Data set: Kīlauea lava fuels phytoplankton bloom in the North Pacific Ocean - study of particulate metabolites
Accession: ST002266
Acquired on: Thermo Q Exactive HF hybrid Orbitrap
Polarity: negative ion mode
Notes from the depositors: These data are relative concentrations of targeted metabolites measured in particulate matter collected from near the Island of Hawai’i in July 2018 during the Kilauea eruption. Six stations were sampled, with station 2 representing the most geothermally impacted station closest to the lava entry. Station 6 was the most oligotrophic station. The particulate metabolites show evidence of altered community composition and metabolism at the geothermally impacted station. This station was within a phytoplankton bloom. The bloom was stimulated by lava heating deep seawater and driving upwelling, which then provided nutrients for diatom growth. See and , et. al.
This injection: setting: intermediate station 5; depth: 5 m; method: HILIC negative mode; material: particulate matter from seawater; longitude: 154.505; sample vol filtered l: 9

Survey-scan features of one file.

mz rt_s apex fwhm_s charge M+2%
208.9344 653 1.0e6 7 - -
286.9124 653 1.0e6 6 - -
195.9757 653 6.3e5 16 - -
144.9690 653 3.8e5 8 - -
89.9685 653 7.1e5 15 - -
87.9715 654 1.2e6 13 - -
128.8912 655 2.3e8 15 1 108
132.8853 655 1.0e8 15 1 18
136.8798 655 1.3e6 12 - -
146.8659 656 6.4e6 15 - -
144.8688 656 6.2e6 18 - -
142.9720 656 1.2e6 15 - -
148.8630 657 2.1e6 20 - -
203.0558 658 4.5e5 5 - -
70.9449 659 2.5e6 16 - -
72.9419 659 1.8e6 16 - -
144.9690 659 3.9e5 6 - -
243.0988 660 4.3e5 8 - -
224.8119 663 1.3e7 3 1 79
222.8148 663 6.8e6 3 1 -
110.9250 663 4.8e6 8 1 85
228.8062 663 4.7e6 3 1 24
188.8793 663 1.1e6 4 - -
126.9026 663 8.9e5 4 - -
186.8822 663 8.7e5 4 - -
114.9193 663 8.3e5 5 - -
96.9687 663 3.6e6 48 - -
98.9657 663 1.6e6 32 - -
134.8937 663 1.1e6 5 - -
168.9159 663 7.4e5 5 - -
170.9131 663 6.3e5 5 - -
136.8622 663 5.6e5 24 - -
138.9201 663 4.5e5 8 1 79
136.8908 663 3.8e5 5 - -
132.8670 664 1.9e6 15 - -
134.8642 664 1.5e6 17 - -
108.9364 664 5.1e5 30 - -
80.9157 665 4.1e6 68 - -
78.9177 665 3.6e6 24 - -
92.9588 665 2.6e6 67 - -
150.9497 665 7.9e5 79 - -
120.9538 665 4.3e5 69 - -
152.9470 665 4.3e5 78 - -
94.9559 666 1.0e6 78 1 -
61.9871 667 1.1e6 13 - -
124.0064 671 3.6e6 13 - -
61.9871 671 1.5e6 73 - -
128.0315 673 6.9e5 9 - -
248.9735 676 2.6e7 202 1 -
132.8669 680 1.1e6 5 - -
106.0400 682 1.3e6 5 - -
123.9011 682 6.5e5 19 - -
107.0352 682 5.4e5 4 - -
145.0610 689 8.3e5 10 1 -
191.0557 689 5.3e5 9 1 -
267.0726 694 1.5e7 9 1 2
166.0537 694 5.4e5 197 - -
389.1267 697 1.8e6 9 - -
98.9658 697 1.0e6 60 - -
377.0863 697 9.4e5 9 - -
391.1235 697 5.5e5 9 - -
60.9830 697 3.9e5 15 - -
433.0761 697 3.8e5 6 - -
353.1499 698 2.9e6 10 - -
341.1095 699 1.4e6 10 1 -
331.1153 699 5.6e5 9 1 -
352.1464 699 3.7e5 10 - -
61.0011 699 3.7e5 5 - -
219.0509 700 1.5e6 10 1 -
76.9689 700 9.7e5 44 - -
94.9795 702 5.0e6 104 - -
123.9011 703 7.0e5 30 - -
165.0187 706 4.9e5 16 1 -
102.9876 708 4.7e5 51 - -
60.9830 708 4.4e5 6 - -
78.9177 714 1.9e6 8 - -
106.0400 718 8.3e5 3 - -
174.8892 721 4.2e5 7 - -
165.0187 726 1.1e6 9 1 -
123.9011 726 7.1e5 28 - -
134.9810 726 5.1e5 78 - -
121.0285 727 3.8e5 13 - -
102.9876 729 6.3e5 44 - -
351.0416 730 1.6e6 13 1 -
76.9902 730 9.6e5 78 - -
60.9830 730 4.7e5 20 - -
346.0563 730 4.1e5 10 1 -
106.0400 732 4.7e5 7 - -
71.0126 732 4.7e5 10 - -
115.0026 732 1.2e6 9 - -
194.9965 741 4.1e5 8 - -
106.0400 743 4.6e5 6 - -
146.0451 743 3.5e6 8 1 -
317.0553 743 1.4e6 7 1 -
186.0254 743 5.6e5 8 - -
128.0344 743 5.2e5 8 - -
102.0550 743 4.6e5 5 - -
61.9871 748 1.1e6 8 - -
134.9810 748 5.5e5 9 - -
352.1465 748 3.8e5 10 - -
353.1498 749 2.8e6 10 - -
389.1266 749 9.4e5 9 - -
341.1094 749 3.7e5 9 1 -
106.0400 751 7.2e5 6 - -
92.9588 753 2.0e6 42 - -
60.9830 754 4.7e5 21 - -
429.1257 755 4.8e5 8 1 -
106.0400 760 9.7e5 4 - -
132.0293 761 7.8e5 7 - -
60.9830 762 4.8e5 10 - -
60.9830 769 4.7e5 8 - -
106.0400 771 6.3e5 4 - -
96.9687 772 2.1e6 79 - -
61.9871 772 1.3e6 67 - -
112.9221 772 6.6e5 4 - -
134.9810 777 6.3e5 111 - -
133.9842 780 6.2e5 172 - -
106.0400 782 4.3e5 6 - -
121.0434 784 6.0e6 7 1 -
77.0534 784 6.3e5 7 - -
60.9832 784 5.3e5 37 - -
76.9902 785 1.1e6 54 - -
117.0183 785 9.8e5 7 - -
92.9588 786 1.3e6 23 - -
123.9011 789 8.1e5 52 - -
132.9834 796 2.2e6 174 - -
92.9588 797 1.0e6 9 - -
171.0154 797 5.8e5 7 - -
60.9826 797 4.3e5 14 - -
61.0013 797 4.3e5 7 - -
179.0556 798 3.7e5 9 - -
190.9745 800 5.9e5 162 - -
102.9876 800 7.6e5 105 - -
106.0400 801 4.4e5 6 - -
76.9902 804 1.1e6 22 - -
80.9157 806 1.3e6 15 - -
92.9588 806 1.0e6 50 - -
60.9831 813 5.4e5 10 - -
106.0400 820 5.9e5 7 - -
165.0186 820 5.5e5 9 - -
80.9157 822 1.2e6 33 - -
346.8723 822 7.9e5 199 - -
60.9830 824 5.7e5 9 - -
125.8991 824 4.0e5 98 - -
133.0133 827 9.7e5 8 - -
74.9926 830 7.4e6 198 - -
90.9702 831 2.3e6 168 - -
123.9011 832 9.4e5 50 - -
61.1145 835 4.4e5 12 - -
98.9657 835 4.0e5 28 - -
148.9611 842 6.4e5 166 - -
156.0117 845 7.2e6 26 1 4
80.9640 845 8.0e5 23 - -
212.0748 845 7.0e7 551 1 4
60.9830 847 6.4e5 62 - -
75.9934 849 1.0e6 198 - -
61.1145 849 4.3e5 7 - -
60.8695 849 4.0e5 10 - -
348.8700 850 6.0e5 198 - -
106.0400 854 5.1e5 6 - -
90.9702 855 2.4e6 31 - -
135.9442 856 3.9e5 112 - -
76.9902 858 1.2e6 44 - -
94.9795 859 2.2e6 47 - -
114.9352 862 4.1e5 36 - -
171.9906 863 2.8e6 4 - -
137.9399 863 1.1e6 28 - -
61.0006 863 6.2e5 38 - -
96.7134 864 1.2e6 5 - -
560.8764 865 5.3e5 17 - -
140.9766 866 2.6e6 5 - -
95.9832 866 1.8e6 5 - -
100.9589 866 8.7e5 22 - -
227.7457 866 6.7e5 12 - -
100.9541 866 5.1e5 10 - -
196.9229 866 3.2e7 27 - -
97.2050 866 2.8e6 9 - -
96.7137 866 2.6e6 7 - -
81.9519 866 1.4e6 19 - -
195.6295 866 5.2e5 5 - -
194.2286 866 4.8e5 8 - -
96.9589 867 2.4e9 28 1 5
194.9270 867 3.6e8 27 - -
314.8648 867 8.4e7 29 1 25
79.9562 867 2.2e7 22 - -
196.9307 867 5.8e6 26 - -
195.9265 867 5.4e6 28 - -
107.9438 867 1.2e6 7 - -
111.9462 867 8.9e5 12 - -
198.9187 867 7.9e5 25 - -
97.9583 868 1.9e7 27 - -
97.9631 868 3.7e6 28 - -
292.8954 868 2.0e6 13 - -
332.8379 868 1.9e6 29 - -
176.9163 869 6.0e6 27 - -
216.9091 869 1.5e6 36 - -
536.7636 869 3.9e5 17 - -
318.8571 870 2.1e6 23 - -
178.9122 870 6.8e5 25 - -
198.9270 870 5.8e5 22 - -
96.9766 871 2.4e6 30 - -
548.7469 871 1.3e6 23 - -
97.0292 871 8.8e5 14 - -
436.7985 871 6.1e5 17 - -
330.8423 872 1.3e7 29 1 -
532.7693 872 4.5e6 23 1 50
412.8322 872 2.5e6 22 - -
195.9314 872 1.1e6 20 - -
95.9510 872 9.8e5 19 - -
550.7442 872 6.1e5 15 - -
96.9951 872 5.0e5 22 - -
174.9368 873 2.1e6 41 - -
96.9943 873 6.4e5 14 - -
625.7941 873 5.1e5 22 - -
434.8011 874 1.4e6 42 - -
510.7997 874 9.1e5 17 - -
334.8351 874 6.0e5 23 - -
97.0086 875 4.8e5 5 - -
318.8668 875 4.0e5 9 - -
414.8288 875 7.0e5 25 - -
96.8699 875 6.3e5 32 - -
226.0542 875 4.8e5 93 - -
213.0729 875 4.5e5 12 - -
96.9232 878 5.0e5 17 - -
156.9026 879 5.6e5 56 - -
227.7486 879 5.4e5 17 - -
97.9650 879 4.6e5 18 - -
434.8157 879 4.1e5 10 - -
96.7138 880 2.1e6 10 - -
97.0472 880 5.2e5 18 - -
97.0296 881 6.7e5 14 - -
255.2333 882 4.4e5 158 - -
252.8738 883 7.9e5 39 - -
96.8891 883 5.7e5 15 - -
236.8837 884 8.0e5 44 - -
97.0089 884 5.1e5 18 - -
96.9344 884 4.2e5 18 - -
536.7638 888 4.0e5 14 - -
262.9026 890 7.3e5 49 - -
254.8944 890 4.4e5 35 - -
96.9085 890 4.3e5 10 - -
218.8938 893 1.6e6 48 - -
217.8973 893 1.3e6 48 - -
76.9689 893 4.6e5 26 - -
435.8018 894 5.4e5 38 - -
125.8991 895 4.3e5 105 - -
216.8966 897 8.9e6 48 - -
61.1146 899 4.7e5 43 - -
60.8696 899 4.6e5 8 - -
232.8744 900 1.5e6 49 - -
137.9399 900 1.4e6 32 - -
336.8343 900 8.0e5 31 - -
60.9919 904 3.8e8 619 1 1
152.9168 904 1.7e6 46 - -
138.9369 904 1.3e6 40 - -
256.8770 904 6.7e5 25 - -
136.9391 905 1.0e7 49 - -
154.9054 905 1.4e6 56 - -
90.9702 906 1.3e6 13 - -
164.9343 908 9.8e5 39 - -
103.9978 908 4.5e5 19 - -
60.0079 909 1.3e6 91 - -
118.9410 910 4.9e5 32 - -
114.9352 911 4.8e5 55 - -
106.0400 913 1.3e6 5 - -
132.9834 913 8.8e5 8 - -
83.0239 913 5.1e5 4 - -
107.0352 913 4.9e5 6 - -
249.9768 913 3.8e5 355 - -
60.9827 917 5.4e5 12 - -
94.9795 921 2.1e6 27 - -
348.8699 922 4.7e5 43 - -
76.9688 922 4.2e5 241 - -
346.8723 923 5.8e5 43 - -
148.9610 924 4.6e5 18 1 -
106.0400 929 9.0e5 8 - -
83.0239 932 4.0e5 6 - -
94.9795 935 2.1e6 68 - -
60.9830 938 6.2e5 12 - -
61.1145 938 4.0e5 15 - -
194.9306 940 4.5e5 71 - -
60.8695 942 3.9e5 30 - -
60.9831 946 6.5e5 12 - -
138.9370 949 4.5e5 29 - -
106.0400 950 7.7e5 12 - -
92.9588 951 4.9e5 133 - -
238.8701 951 3.9e5 22 - -
240.8709 952 4.7e5 19 - -
60.9831 957 5.6e5 12 - -
76.9902 959 1.1e6 56 - -
61.1145 962 3.7e5 4 - -
60.9829 963 5.8e5 7 - -
83.0239 968 4.2e5 4 - -
106.0400 971 8.6e5 11 - -
107.0352 971 5.4e5 8 - -
61.1146 972 4.0e5 10 - -
134.8937 973 5.0e5 62 - -
60.9830 978 5.5e5 7 - -
106.0400 983 6.6e5 6 - -
134.9810 984 5.5e5 76 - -
60.9831 984 5.4e5 14 - -
117.9276 987 5.2e5 56 - -
106.0399 991 4.7e5 5 - -
116.9275 994 4.2e6 60 - -
148.9610 994 6.8e5 86 - -
194.9055 994 6.4e5 62 - -
61.1146 994 3.7e5 10 - -
60.9828 997 5.9e5 8 - -
134.9809 997 5.2e5 13 - -
61.1145 1000 4.1e5 7 - -
94.9795 1002 1.9e6 5 - -
106.0400 1002 1.1e6 4 - -
83.0239 1002 4.5e5 4 - -
109.0397 1002 4.3e5 6 - -
107.0352 1002 4.2e5 5 - -
94.9795 1005 2.0e6 51 - -
166.0537 1006 3.7e5 300 - -
60.9831 1007 5.6e5 17 - -
61.1146 1008 3.8e5 7 - -
60.8695 1008 3.7e5 4 - -
136.9391 1010 2.4e6 10 - -
60.9832 1012 5.7e5 6 - -
61.1145 1016 3.7e5 6 - -
123.9011 1019 8.9e5 86 - -
106.0400 1021 3.7e6 4 - -
107.0352 1021 1.3e6 5 - -
83.0239 1021 1.1e6 4 - -
109.0397 1021 1.1e6 5 - -
132.0557 1021 6.7e5 5 - -
91.0290 1021 5.9e5 5 - -
121.0510 1021 3.8e5 6 - -
60.9830 1023 6.6e5 8 - -
114.9352 1023 3.9e5 100 - -
76.9902 1028 1.2e6 107 - -
123.9010 1028 8.8e5 20 - -
60.9830 1028 6.7e5 12 - -
346.8722 1030 5.7e5 31 - -
106.0400 1031 8.8e5 5 - -
339.9045 1031 4.4e5 292 - -
107.0352 1031 4.0e5 5 - -
61.1145 1032 4.7e5 12 - -
60.8695 1034 4.4e5 8 - -
157.0150 1035 3.9e5 315 - -
62.9961 1041 4.1e6 33 - -
194.9054 1043 1.2e6 14 - -
117.9276 1044 9.9e5 8 - -
99.9246 1044 5.0e5 9 - -
116.9275 1045 8.9e6 14 - -
134.8937 1045 8.3e5 12 - -
114.9330 1046 4.3e5 14 - -
60.9829 1047 5.8e5 24 - -
61.1145 1047 4.3e5 11 - -
106.0400 1050 9.5e5 6 - -
61.1145 1052 4.5e5 7 - -
61.1146 1057 4.1e5 4 - -
60.8694 1057 4.1e5 7 - -
94.9795 1062 1.7e6 12 - -
116.9275 1064 1.8e6 27 - -
106.0400 1069 7.0e5 12 - -
125.8991 1070 4.1e5 63 - -
61.1146 1071 4.1e5 21 - -
94.9795 1074 1.7e6 11 - -
62.9961 1079 4.3e6 156 - -
94.9795 1079 1.7e6 16 - -
61.1146 1081 4.2e5 5 - -
60.8696 1082 4.2e5 9 - -
76.9902 1086 1.3e6 27 - -
106.0400 1086 6.3e5 7 - -
60.9829 1089 5.9e5 14 - -
346.8722 1093 3.8e5 183 - -
114.9352 1095 3.9e5 75 - -
102.9876 1096 8.9e5 185 - -
134.9809 1096 6.6e5 109 - -
94.9795 1097 1.6e6 18 - -
61.1145 1098 4.2e5 5 - -
60.8700 1100 4.2e5 5 - -
60.9831 1102 5.4e5 13 - -
106.0400 1107 1.3e6 5 - -
107.0352 1107 4.9e5 5 - -
109.0397 1107 4.7e5 4 - -
60.9831 1108 5.6e5 13 - -
61.1146 1109 4.8e5 7 - -
106.0400 1112 9.2e5 7 - -
60.8694 1112 4.4e5 7 - -
61.0007 1113 7.0e5 88 - -
132.9834 1118 2.3e6 222 - -
94.9795 1118 1.6e6 8 - -
123.9011 1118 8.6e5 63 - -
94.9795 1120 1.7e6 17 - -
60.9832 1122 5.9e5 10 - -
133.9842 1124 6.0e5 372 - -
134.9809 1125 6.0e5 20 - -
60.8695 1125 4.3e5 9 - -
60.9830 1129 7.0e5 8 - -
60.8696 1130 4.4e5 6 - -
337.9065 1131 9.6e5 242 - -
61.1146 1131 4.7e5 13 - -
132.0557 1135 3.7e5 4 - -
238.8917 1136 8.8e5 12 - -
60.9830 1136 6.1e5 6 - -
